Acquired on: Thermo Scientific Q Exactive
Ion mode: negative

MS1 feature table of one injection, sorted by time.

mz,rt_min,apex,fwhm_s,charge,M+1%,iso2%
130.135,10.78,1.9e5,1,-,-,-
180.145,10.78,1.4e5,1,-,-,-
124.051,10.79,3.6e5,4,-,-,-
241.086,10.79,2.9e5,43,-,-,-
180.142,10.80,1.3e5,5,-,-,-
179.988,10.80,1.5e5,5,-,-,-
152.048,10.82,2.6e5,42,-,-,-
102.056,10.82,2.4e5,43,-,-,-
123.964,10.82,3.3e5,2,-,-,-
297.145,10.82,2.6e5,25,1,17,-
130.040,10.82,1.8e5,2,-,-,-
179.990,10.82,1.4e5,2,-,-,-
124.052,10.83,3.3e5,2,-,-,-
130.134,10.83,1.8e5,4,-,-,-
124.051,10.84,3.4e5,2,-,-,-
180.143,10.84,1.4e5,4,-,-,-
130.039,10.86,1.7e5,2,-,-,-
179.988,10.86,1.5e5,2,-,-,-
130.135,10.88,1.6e5,9,-,-,-
123.963,10.90,3.2e5,3,-,-,-
130.040,10.90,1.7e5,5,-,-,-
179.990,10.90,1.6e5,4,-,-,-
124.052,10.91,3.1e5,9,-,-,-
123.962,10.92,2.7e5,8,-,-,-
130.133,10.92,1.2e5,6,-,-,-
537.664,10.95,2.2e5,27,2,54,-
124.050,10.96,2.1e5,7,-,-,-
130.040,11.01,1.4e5,1,-,-,-
116.031,11.02,2.7e5,2,-,-,-
180.142,11.02,1.8e5,4,-,-,-
179.987,11.02,1.7e5,8,1,12,-
209.949,11.02,1.7e5,35,-,-,-
116.111,11.03,2.9e5,2,-,-,-
141.070,11.04,1.2e5,5,-,-,-
105.989,11.06,9.8e5,95,-,-,-
182.070,11.07,1.2e5,35,-,-,-
514.672,11.08,1.9e5,23,-,-,-
179.990,11.08,2.2e5,6,1,10,-
119.947,11.08,1.7e5,26,-,-,-
140.964,11.08,1.2e5,5,-,-,-
281.248,11.08,1.2e5,1,-,-,-
116.032,11.09,3.9e5,8,-,-,-
265.044,11.10,1.3e5,29,-,-,-
238.025,11.11,1.4e5,28,-,-,-
525.664,11.15,4.0e5,28,2,51,-
179.988,11.15,2.2e5,7,-,-,-
116.035,11.15,1.2e5,5,-,-,-
327.063,11.15,2.8e5,35,-,-,-
119.050,11.15,2.0e5,53,-,-,-
93.034,11.16,1.8e5,63,-,-,-
116.031,11.17,4.1e5,7,-,-,-
262.069,11.18,3.7e5,38,-,-,-
116.111,11.18,3.8e5,6,-,-,-
180.142,11.18,2.1e5,9,-,-,-
124.050,11.24,2.6e5,4,-,-,-
141.071,11.24,1.2e5,5,-,-,-
166.014,11.25,1.3e5,41,-,-,-
74.024,11.25,1.2e5,11,-,-,-
172.958,11.25,1.4e5,16,-,-,-
179.990,11.26,2.2e5,5,-,-,-
225.015,11.27,6.2e5,25,-,-,-
116.111,11.27,5.3e5,2,-,-,-
235.953,11.27,2.3e5,18,-,-,-
180.144,11.27,2.2e5,4,1,10,-
208.934,11.27,1.2e5,11,-,-,-
524.656,11.28,3.7e5,18,-,-,-
163.040,11.28,2.9e5,54,-,-,-
502.166,11.28,1.2e5,17,-,-,-
501.664,11.30,2.1e5,21,-,-,-
525.158,11.31,2.0e5,17,-,-,-
222.015,11.31,1.7e5,32,-,-,-
180.142,11.32,1.8e5,4,-,-,-
513.664,11.32,1.7e5,22,-,-,-
124.984,11.33,2.1e5,12,-,-,-
183.004,11.33,2.1e5,62,-,-,-
116.031,11.34,5.6e5,4,-,-,-
124.052,11.37,3.2e5,2,-,-,-
141.071,11.37,1.3e5,8,-,-,-
116.032,11.38,6.0e5,2,-,-,-
140.964,11.40,1.4e5,2,-,-,-
116.111,11.42,6.7e5,3,1,6,-
116.033,11.42,5.2e5,4,-,-,-
124.051,11.42,3.7e5,5,-,-,-
141.070,11.42,1.5e5,5,-,-,-
123.964,11.42,1.5e5,4,-,-,-
418.000,11.43,1.6e5,39,-,-,-
210.999,11.46,3.0e5,46,-,-,-
127.001,11.46,1.3e5,44,-,-,-
156.990,11.47,6.6e5,68,-,-,-
140.963,11.47,1.6e5,5,-,-,-
116.031,11.48,7.4e5,6,-,-,-
123.962,11.48,4.1e5,5,-,-,-
223.020,11.52,1.3e5,40,-,-,-
116.111,11.53,7.7e5,2,-,-,-
124.052,11.53,4.4e5,3,-,-,-
116.030,11.53,5.6e5,3,-,-,-
258.083,11.54,3.3e5,16,-,-,-
290.102,11.54,2.5e5,5,-,-,-
202.026,11.55,5.3e5,28,-,-,-
279.192,11.55,1.2e5,6,-,-,-
162.839,11.56,6.1e5,4,-,-,-
160.842,11.56,6.6e5,4,-,-,-
187.861,11.56,1.3e5,4,-,-,-
352.121,11.57,3.6e5,6,1,10,-
283.028,11.57,1.3e5,20,-,-,-
203.023,11.57,7.4e5,29,-,-,-
173.004,11.57,1.9e5,14,-,-,-
141.071,11.57,1.4e5,4,-,-,-
217.003,11.58,7.7e5,25,1,7,-
198.074,11.59,8.9e5,28,1,11,-
134.047,11.60,4.1e5,74,-,-,-
124.051,11.61,6.0e5,1,-,-,-
322.069,11.61,1.3e5,2,-,-,-
145.025,11.61,1.4e5,6,-,-,-
83.025,11.62,5.5e5,81,-,-,-
384.088,11.62,1.5e5,3,-,-,-
196.061,11.62,6.3e5,7,1,12,-
115.040,11.62,5.6e5,87,-,-,-
485.633,11.62,1.7e5,8,2,44,-
239.087,11.63,4.4e5,6,1,10,-
196.072,11.63,2.0e5,4,-,-,-
199.055,11.63,1.3e5,14,-,-,-
294.094,11.63,1.2e5,3,-,-,-
146.046,11.63,9.9e5,5,-,-,-
144.030,11.63,4.5e5,10,1,8,-
116.035,11.63,4.2e5,2,-,-,-
119.035,11.63,2.5e5,27,-,-,-
158.020,11.63,2.2e5,4,-,-,-
266.019,11.64,2.2e5,13,-,-,-
126.019,11.64,2.0e5,6,-,-,-
250.068,11.64,1.7e5,4,-,-,-
139.051,11.64,1.6e5,6,-,-,-
173.081,11.64,1.4e5,6,-,-,-
339.048,11.64,1.4e5,5,-,-,-
83.025,11.65,6.0e5,2,-,-,-
148.007,11.65,1.8e5,4,-,-,-
185.022,11.65,1.7e5,5,-,-,-
73.029,11.65,3.4e5,2,-,-,-
350.109,11.65,3.0e5,7,-,-,-
485.085,11.65,1.8e5,5,-,-,-
183.974,11.65,1.5e5,9,-,-,-
356.113,11.65,1.4e5,4,-,-,-
612.135,11.65,1.3e5,4,-,-,-
94.972,11.65,1.2e5,34,-,-,-
206.010,11.66,5.4e5,19,-,-,-
338.047,11.66,5.3e5,5,-,-,-
173.093,11.66,2.9e5,6,-,-,-
261.028,11.66,2.8e5,6,-,-,-
749.080,11.66,2.5e5,5,-,-,-
357.109,11.66,2.3e5,11,-,-,-
279.094,11.66,1.7e5,6,-,-,-
116.114,11.66,1.2e5,4,-,-,-
125.004,11.66,6.2e5,6,-,-,-
199.969,11.66,5.9e5,8,-,-,-
221.066,11.66,4.8e5,5,1,12,-
462.058,11.66,4.1e5,5,1,19,-
624.065,11.66,3.3e5,5,-,-,-
874.094,11.66,1.7e5,5,-,-,-
499.051,11.67,8.3e5,5,1,13,17
106.981,11.67,4.7e5,4,-,-,-
81.953,11.67,3.3e5,6,-,-,-
105.019,11.67,2.0e5,8,-,-,-
112.040,11.67,1.7e5,12,-,-,-
80.965,11.67,1.2e5,6,-,-,-
136.051,11.68,1.6e5,3,-,-,-
312.087,11.68,1.5e5,10,-,-,-
341.113,11.69,2.3e5,6,-,-,-
127.006,11.69,2.2e5,6,-,-,-
150.023,11.69,1.7e5,6,-,-,-
374.036,11.69,1.5e5,4,-,-,-
263.068,11.69,1.7e5,19,-,-,-
115.040,11.70,5.1e5,7,-,-,-
108.029,11.70,1.3e5,8,-,-,-
81.045,11.70,1.4e5,6,-,-,-
117.069,11.71,4.5e5,15,1,9,-
106.981,11.71,3.5e5,3,-,-,-
423.174,11.71,2.6e5,9,-,-,-
185.154,11.71,1.2e5,4,-,-,-
273.000,11.72,1.2e5,51,-,-,-
309.087,11.73,2.0e5,6,-,-,-
123.964,11.73,6.9e5,3,-,-,-
83.025,11.73,5.7e5,9,-,-,-
307.049,11.73,1.2e5,6,-,-,-
89.024,11.74,6.8e5,9,-,-,-
309.109,11.74,2.6e5,5,-,-,-
134.894,11.74,2.5e5,12,-,-,-
521.033,11.74,1.9e5,9,-,-,-
167.013,11.74,1.9e5,17,-,-,-
116.034,11.75,6.7e5,1,-,-,-
212.059,11.75,1.8e5,10,-,-,-
122.976,11.75,6.3e5,4,-,-,-
90.019,11.75,4.5e5,3,-,-,-
181.966,11.77,2.1e5,6,-,-,-
208.985,11.78,4.3e5,5,-,-,-
248.197,11.78,1.4e5,4,-,-,-
185.157,11.78,2.9e5,2,-,-,-
121.972,11.78,1.5e5,17,-,-,-
89.043,11.79,4.1e5,4,-,-,-
134.047,11.79,3.4e5,2,-,-,-
378.149,11.79,4.1e5,50,-,-,-
184.996,11.79,3.5e5,2,-,-,-
301.152,11.79,3.3e5,13,-,-,-
247.948,11.79,1.4e5,1,-,-,-
146.966,11.80,6.0e5,10,-,-,-
115.040,11.80,4.5e5,3,-,-,-
292.061,11.81,1.9e5,9,-,-,-
117.037,11.81,3.4e5,5,-,-,-
73.020,11.82,1.9e5,5,-,-,-
119.947,11.82,1.2e5,8,-,-,-
83.025,11.83,5.1e5,19,-,-,-
135.971,11.84,3.3e5,29,-,-,-
184.998,11.84,3.2e5,2,-,-,-
220.950,11.84,2.4e5,2,-,-,-
92.007,11.84,1.3e5,2,-,-,-
182.971,11.85,1.7e5,20,-,-,-
117.038,11.85,4.6e5,3,-,-,-
173.056,11.85,3.3e5,9,-,-,-
134.047,11.85,3.3e5,1,-,-,-
227.067,11.85,1.9e5,20,-,-,-
76.039,11.85,1.3e5,4,-,-,-
122.976,11.86,7.0e5,18,-,-,-
74.999,11.86,3.6e5,6,-,-,-
72.993,11.86,2.8e5,12,-,-,-
184.995,11.87,6.4e5,2,-,-,-
366.150,11.87,4.7e5,27,1,13,-
134.047,11.87,3.4e5,2,1,7,-
115.040,11.88,4.9e5,8,1,7,-
116.112,11.88,4.3e5,3,1,4,-
167.021,11.88,1.9e5,12,-,-,-
312.988,11.88,1.2e5,13,-,-,-
89.024,11.88,7.0e5,2,-,-,-
221.159,11.88,4.6e5,3,-,-,-
220.944,11.88,2.1e5,2,-,-,-
306.040,11.89,3.9e5,6,-,-,-
72.993,11.89,2.7e5,1,-,-,-
448.212,11.89,1.3e5,7,-,-,-
124.991,11.89,2.2e5,21,-,-,-
116.032,11.90,3.8e5,3,-,-,-
134.047,11.90,3.7e5,2,-,-,-
74.999,11.90,4.3e5,2,-,-,-
73.020,11.91,4.0e5,6,-,-,-
73.029,11.92,4.6e5,19,-,-,-
143.107,11.92,3.3e5,2,-,-,-
185.155,11.93,8.5e5,4,-,-,-
135.030,11.93,4.2e5,16,-,-,-
89.024,11.94,7.2e5,3,-,-,-
73.020,11.94,4.2e5,1,-,-,-
74.999,11.94,6.3e5,2,-,-,-
131.044,11.94,5.5e5,6,-,-,-
72.993,11.95,3.0e5,6,-,-,-
200.020,11.96,3.1e5,11,-,-,-
87.009,11.96,2.0e5,106,-,-,-
74.999,11.96,6.4e5,3,-,-,-
122.045,11.96,6.1e5,8,-,-,-
87.027,11.96,3.7e5,8,-,-,-
248.196,11.96,2.1e5,13,-,-,-
89.024,11.97,6.7e5,3,-,-,-
249.068,11.97,1.2e5,13,-,-,-
144.030,11.97,1.2e5,13,-,-,-
92.006,11.98,3.9e5,4,-,-,-
122.045,11.98,6.0e5,1,-,-,-
134.047,11.98,3.9e5,5,-,-,-
222.940,11.98,1.6e5,11,-,-,-
205.051,11.98,1.1e5,32,-,-,-
223.020,11.99,1.4e5,2,-,-,-
148.051,11.99,6.1e5,10,-,-,-
74.999,12.00,6.6e5,2,-,-,-
131.044,12.00,7.0e5,3,-,-,-
220.947,12.00,6.2e5,12,-,-,-
73.020,12.00,5.3e5,4,-,-,-
223.056,12.01,7.1e5,4,-,-,-
244.971,12.01,3.1e5,13,-,-,-
89.024,12.01,7.9e5,6,-,-,-
73.029,12.01,4.5e5,3,-,-,-
87.027,12.02,4.1e5,4,-,-,-
259.076,12.02,1.8e5,22,-,-,-
131.044,12.02,6.9e5,3,-,-,-
393.142,12.02,1.2e5,42,-,-,-
76.039,12.03,3.2e5,8,-,-,-
74.999,12.04,8.0e5,2,-,-,-
245.223,12.04,3.2e5,13,-,-,-
314.119,12.04,1.9e5,32,-,-,-
134.047,12.05,3.6e5,5,-,-,-
128.071,12.05,3.5e5,27,-,-,-
223.159,12.05,1.7e5,6,-,-,-
123.093,12.05,1.6e5,5,-,-,-
248.199,12.05,1.5e5,5,-,-,-
167.136,12.05,1.3e5,11,-,-,-
277.087,12.05,1.2e5,19,-,-,-
76.039,12.06,3.4e5,3,-,-,-
287.090,12.06,1.4e5,30,-,-,-
131.044,12.06,7.4e5,1,-,-,-
73.029,12.06,5.1e5,4,-,-,-
153.059,12.06,1.7e5,9,-,-,-
71.013,12.07,1.9e5,19,-,-,-
92.006,12.07,4.7e5,5,-,-,-
72.993,12.07,3.2e5,29,-,-,-
87.009,12.07,2.5e5,5,-,-,-
119.035,12.07,2.4e5,28,-,-,-
191.019,12.07,2.1e5,51,-,-,-
247.948,12.07,1.9e5,13,-,-,-
105.003,12.07,1.7e5,18,-,-,-
87.027,12.08,4.5e5,3,-,-,-
115.076,12.08,3.3e5,58,-,-,-
184.998,12.08,9.7e5,11,-,-,-
74.044,12.08,2.2e5,5,-,-,-
74.004,12.08,2.1e5,8,-,-,-
105.073,12.08,1.3e5,12,-,-,-
350.109,12.09,8.1e5,14,-,-,-
131.044,12.09,7.2e5,4,-,-,-
220.947,12.09,6.7e5,7,-,-,-
87.009,12.09,2.1e5,11,-,-,-
153.058,12.09,2.1e5,2,-,-,-
217.029,12.10,1.5e5,35,-,-,-
161.045,12.10,1.4e5,25,-,-,-
242.087,12.10,1.2e5,26,-,-,-
73.020,12.10,6.3e5,4,-,-,-
117.075,12.11,5.7e5,3,-,-,-
431.126,12.11,1.2e5,7,-,-,-
87.027,12.11,4.4e5,1,-,-,-
247.032,12.11,2.9e5,6,-,-,-
74.999,12.12,7.9e5,5,-,-,-
135.030,12.12,4.0e5,4,-,-,-
247.047,12.12,3.4e5,9,-,-,-
171.066,12.12,2.0e5,11,-,-,-
152.995,12.12,1.3e5,9,-,-,-
92.062,12.12,4.8e5,4,-,-,-
134.047,12.12,3.7e5,3,-,-,-
74.044,12.12,2.6e5,3,-,-,-
117.075,12.13,5.0e5,2,-,-,-
73.029,12.13,4.2e5,2,-,-,-
351.112,12.13,1.6e5,13,-,-,-
327.046,12.14,1.9e5,9,-,-,-
187.097,12.14,1.9e5,8,-,-,-
241.012,12.15,7.4e5,7,-,-,-
223.155,12.15,2.2e5,15,-,-,-
378.140,12.15,1.8e5,28,-,-,-
105.072,12.15,1.7e5,12,-,-,-
74.999,12.15,8.2e5,2,-,-,-
74.044,12.15,2.7e5,5,-,-,-
104.062,12.15,1.8e5,27,-,-,-
77.015,12.15,1.8e5,13,-,-,-
309.132,12.15,1.7e5,23,-,-,-
133.014,12.15,1.4e5,48,-,-,-
148.051,12.16,7.6e5,11,-,-,-
92.006,12.16,4.9e5,2,-,-,-
565.228,12.16,2.8e5,39,-,-,-
89.024,12.16,7.6e5,5,-,-,-
131.044,12.16,7.5e5,3,-,-,-
247.945,12.16,2.0e5,3,-,-,-
125.052,12.16,1.9e5,29,-,-,-
253.086,12.16,1.5e5,7,-,-,-
119.976,12.17,8.9e5,2,-,-,-
218.042,12.17,1.7e5,26,-,-,-
116.035,12.17,1.4e5,20,-,-,-
103.022,12.17,2.8e5,32,-,-,-
117.019,12.17,2.3e5,23,-,-,-
113.024,12.18,1.8e5,36,-,-,-
86.051,12.18,1.4e5,21,-,-,-
316.170,12.18,1.8e5,33,-,-,-
369.153,12.18,1.4e5,30,-,-,-
89.024,12.19,8.1e5,4,-,-,-
73.020,12.19,7.5e5,6,-,-,-
231.081,12.19,7.5e5,30,-,-,-
87.027,12.19,4.7e5,6,-,-,-
135.030,12.19,4.1e5,9,-,-,-
76.039,12.19,3.8e5,7,-,-,-
117.033,12.19,2.1e5,16,-,-,-
304.061,12.19,2.1e5,9,-,-,-
242.052,12.19,1.4e5,40,-,-,-
147.030,12.19,1.2e5,24,-,-,-
122.045,12.19,8.5e5,28,-,-,-
119.976,12.19,8.2e5,2,-,-,-
131.044,12.19,8.1e5,5,-,-,-
223.056,12.19,8.0e5,9,-,-,-
327.100,12.19,5.8e5,39,1,5,-
73.029,12.19,4.9e5,3,-,-,-
153.059,12.19,2.6e5,14,-,-,-
219.046,12.20,2.7e5,32,-,-,-
110.045,12.20,1.8e5,26,-,-,-
129.019,12.20,1.5e5,40,-,-,-
307.093,12.20,1.4e5,6,-,-,-
365.139,12.20,1.3e5,15,-,-,-
148.051,12.20,8.3e5,4,-,-,-
225.054,12.20,3.5e5,30,-,-,-
182.066,12.20,3.3e5,31,-,-,-
120.057,12.20,2.3e5,32,-,-,-
327.088,12.20,1.7e5,36,-,-,-
105.073,12.20,1.6e5,4,-,-,-
179.056,12.21,9.1e5,32,-,-,-
221.160,12.21,5.2e5,3,-,-,-
76.039,12.21,3.6e5,3,-,-,-
373.164,12.21,2.6e5,27,-,-,-
186.080,12.21,2.5e5,30,-,-,-
169.070,12.21,2.0e5,31,-,-,-
223.159,12.21,1.8e5,4,-,-,-
120.045,12.21,1.4e5,19,-,-,-
186.076,12.21,1.4e5,24,-,-,-
87.027,12.21,5.2e5,10,-,-,-
250.076,12.21,4.0e5,46,-,-,-
